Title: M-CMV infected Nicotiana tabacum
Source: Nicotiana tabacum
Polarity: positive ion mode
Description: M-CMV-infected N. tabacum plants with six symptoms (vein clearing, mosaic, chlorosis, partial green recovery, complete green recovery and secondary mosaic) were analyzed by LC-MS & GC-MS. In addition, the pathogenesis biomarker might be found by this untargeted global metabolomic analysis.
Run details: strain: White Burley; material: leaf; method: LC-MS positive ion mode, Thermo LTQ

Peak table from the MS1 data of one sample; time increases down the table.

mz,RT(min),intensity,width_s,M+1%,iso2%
623.4,5.35,1.3e4,6,-,-
440.5,5.35,1.3e4,2,-,-
996.3,5.35,1.1e4,5,-,-
601.5,5.36,3.9e4,4,44,27
421.3,5.36,3.8e4,2,40,-
856.9,5.36,2.4e4,3,-,-
881.1,5.36,2.4e4,6,-,-
916.3,5.36,1.8e4,6,-,-
793.2,5.36,1.7e4,3,-,-
795.9,5.36,1.4e4,4,-,-
961.3,5.36,1.4e4,3,-,-
633.9,5.36,1.4e4,5,-,-
935.9,5.36,1.3e4,8,-,-
463.3,5.36,1.2e4,6,-,-
722.9,5.36,1.2e4,8,-,-
879.9,5.36,2.6e4,16,-,-
631.8,5.36,2.2e4,12,-,-
968.6,5.36,1.6e4,3,76,-
884.1,5.36,1.2e4,6,-,-
929.6,5.36,1.1e4,3,-,-
551.0,5.37,4.3e4,2,-,-
552.1,5.37,2.6e4,2,-,-
423.4,5.37,2.1e4,3,-,-
976.9,5.37,1.3e4,6,-,-
982.0,5.37,1.3e4,7,-,-
894.8,5.37,1.1e4,12,-,-
977.9,5.38,5.6e4,5,65,-
881.8,5.38,4.1e4,6,-,-
972.6,5.38,2.5e4,3,68,-
568.6,5.38,1.9e4,3,-,-
651.8,5.38,1.5e4,1,-,-
657.6,5.38,1.5e4,4,-,-
813.7,5.38,1.4e4,5,-,-
912.8,5.38,1.3e4,2,-,-
926.0,5.38,1.3e4,3,-,-
925.0,5.38,1.3e4,7,-,-
394.5,5.38,1.2e4,3,-,-
352.3,5.38,3.4e4,2,-,-
322.4,5.38,2.7e4,4,-,-
393.4,5.38,2.7e4,5,-,-
386.1,5.38,2.5e4,3,-,-
312.3,5.38,2.4e4,3,-,-
635.8,5.38,1.9e4,3,-,-
632.9,5.38,1.6e4,6,-,-
282.6,5.38,1.3e4,3,-,-
955.0,5.38,1.2e4,3,-,-
388.3,5.38,1.2e4,9,-,-
889.6,5.38,1.2e4,3,-,-
395.5,5.39,5.2e4,2,-,-
369.5,5.39,4.8e4,2,32,-
693.5,5.39,4.1e4,2,-,-
880.6,5.39,2.6e4,4,-,-
902.9,5.39,2.2e4,3,-,-
387.4,5.39,1.9e4,2,-,-
825.3,5.39,1.1e4,5,-,-
974.4,5.39,1.1e4,4,-,-
582.8,5.40,5.1e4,1,58,-
768.4,5.40,5.0e4,2,-,-
835.0,5.40,3.7e4,3,-,-
743.7,5.40,3.1e4,2,60,-
751.7,5.40,3.0e4,3,-,-
719.8,5.40,2.2e4,3,56,-
892.9,5.40,2.0e4,3,72,-
924.0,5.40,1.5e4,6,-,-
717.7,5.40,4.9e4,3,56,-
767.5,5.40,4.1e4,4,-,-
511.5,5.40,3.7e4,2,46,-
396.6,5.40,3.2e4,3,-,-
930.9,5.40,2.3e4,4,-,-
383.4,5.40,2.2e4,2,-,-
995.4,5.40,2.1e4,3,-,-
946.2,5.40,1.3e4,4,-,-
967.8,5.40,1.2e4,4,-,-
998.7,5.40,1.1e4,10,-,-
640.7,5.40,1.1e4,6,-,-
838.7,5.40,1.1e4,5,-,-
317.4,5.41,5.5e4,2,-,-
339.3,5.41,5.3e4,2,-,-
299.2,5.41,4.9e4,2,-,-
882.4,5.41,4.5e4,6,57,-
916.7,5.41,3.9e4,3,-,-
391.3,5.41,3.8e4,9,41,-
231.3,5.41,3.4e4,2,-,-
233.4,5.41,3.3e4,1,-,-
862.8,5.41,2.8e4,10,-,-
715.6,5.41,2.3e4,3,-,-
641.6,5.41,2.3e4,7,-,-
891.8,5.41,2.1e4,5,-,-
739.5,5.41,2.0e4,2,-,-
859.9,5.41,1.9e4,6,-,-
853.1,5.41,1.9e4,4,-,-
878.6,5.41,1.8e4,2,-,-
904.8,5.41,1.7e4,4,-,-
834.6,5.41,1.7e4,5,-,-
232.3,5.41,1.6e4,3,-,-
626.3,5.41,1.6e4,5,-,-
496.6,5.41,1.5e4,3,-,-
811.8,5.41,1.5e4,11,-,-
179.2,5.41,1.4e4,2,-,-
992.8,5.41,1.2e4,6,-,-
704.6,5.41,1.2e4,8,-,-
357.4,5.41,1.1e4,6,-,-
535.5,5.41,1.1e4,3,-,-
898.4,5.41,1.1e4,5,-,-
559.0,5.42,6.1e4,1,-,-
860.8,5.42,5.0e4,2,-,-
215.3,5.42,2.7e4,2,-,-
888.9,5.42,2.3e4,8,-,-
738.5,5.42,2.0e4,5,-,-
697.5,5.42,2.0e4,3,-,-
922.3,5.42,1.8e4,4,-,-
911.9,5.42,1.7e4,8,-,-
913.6,5.42,1.7e4,4,-,-
649.2,5.42,1.5e4,6,-,-
770.6,5.42,1.5e4,4,-,-
714.8,5.42,1.4e4,3,-,-
988.0,5.42,1.4e4,5,-,-
569.4,5.42,1.3e4,2,-,-
925.7,5.42,1.3e4,6,-,-
479.4,5.42,1.3e4,3,-,-
842.6,5.42,1.2e4,4,-,-
845.9,5.42,2.6e4,3,-,-
921.9,5.42,1.8e4,12,-,-
806.0,5.42,1.3e4,8,-,-
540.5,5.43,3.5e4,2,53,-
664.8,5.43,2.2e4,3,69,-
480.0,5.43,2.0e4,2,-,-
737.8,5.43,1.6e4,7,-,-
955.9,5.43,1.3e4,6,68,-
708.8,5.43,1.3e4,3,-,-
300.3,5.44,4.6e4,4,-,-
319.4,5.44,4.5e4,5,-,-
819.8,5.44,3.8e4,4,60,-
620.6,5.44,3.4e4,2,23,-
409.4,5.44,2.6e4,2,-,-
843.8,5.44,2.3e4,3,-,-
945.9,5.44,2.2e4,3,79,-
895.9,5.44,2.2e4,3,63,-
663.5,5.44,2.1e4,4,-,-
876.7,5.44,2.0e4,15,-,-
544.5,5.44,1.9e4,3,-,-
821.8,5.44,1.9e4,4,55,-
981.0,5.44,1.8e4,8,-,-
476.3,5.44,1.5e4,5,-,-
356.5,5.44,1.5e4,3,-,-
952.5,5.44,1.5e4,2,-,-
444.5,5.44,1.5e4,8,-,-
969.4,5.44,1.4e4,3,-,-
874.7,5.44,1.3e4,9,-,-
813.8,5.44,1.3e4,6,-,-
567.5,5.44,1.2e4,9,-,-
999.7,5.44,1.2e4,13,-,-
824.4,5.44,1.2e4,6,-,-
95.7,5.45,5.1e4,5,-,-
390.3,5.45,3.5e4,5,-,-
914.1,5.45,2.6e4,10,-,-
313.5,5.45,2.6e4,4,-,-
835.8,5.45,2.6e4,5,78,-
902.6,5.45,2.4e4,5,46,-
672.7,5.45,2.1e4,2,35,-
753.8,5.45,1.5e4,7,-,-
536.2,5.45,1.5e4,5,-,-
592.6,5.45,1.4e4,4,-,-
615.5,5.45,1.4e4,2,-,-
991.8,5.45,1.3e4,3,-,-
841.7,5.45,1.1e4,2,-,-
733.8,5.45,1.1e4,10,-,-
627.7,5.45,1.1e4,2,-,-
997.8,5.45,1.1e4,3,-,-
741.2,5.45,1.1e4,3,-,-
882.8,5.45,5.5e4,5,55,-
353.4,5.45,4.6e4,2,22,-
833.7,5.45,2.4e4,5,-,-
788.7,5.45,1.6e4,7,-,-
869.8,5.45,1.6e4,4,-,-
348.3,5.45,1.4e4,3,-,-
642.6,5.45,1.1e4,5,-,-
735.5,5.45,1.1e4,3,-,-
926.9,5.45,1.1e4,5,-,-
765.7,5.46,3.5e4,4,-,-
917.7,5.46,2.0e4,7,-,-
731.6,5.46,1.6e4,3,-,-
808.6,5.46,1.3e4,5,-,-
989.9,5.46,1.2e4,7,-,-
983.9,5.46,1.2e4,10,-,-
258.3,5.46,1.1e4,4,-,-
563.7,5.46,1.1e4,2,-,-
268.2,5.47,4.6e4,2,-,-
719.8,5.47,2.4e4,2,-,-
332.1,5.47,2.4e4,2,-,-
793.0,5.47,2.3e4,2,-,-
853.8,5.47,2.2e4,5,-,-
917.1,5.47,1.8e4,5,-,-
768.8,5.47,1.7e4,5,-,-
866.7,5.47,1.5e4,2,-,-
807.8,5.47,1.3e4,6,-,-
996.7,5.47,1.2e4,7,-,-
863.8,5.47,5.1e4,3,63,-
880.7,5.47,4.0e4,3,-,-
964.9,5.47,3.8e4,5,-,-
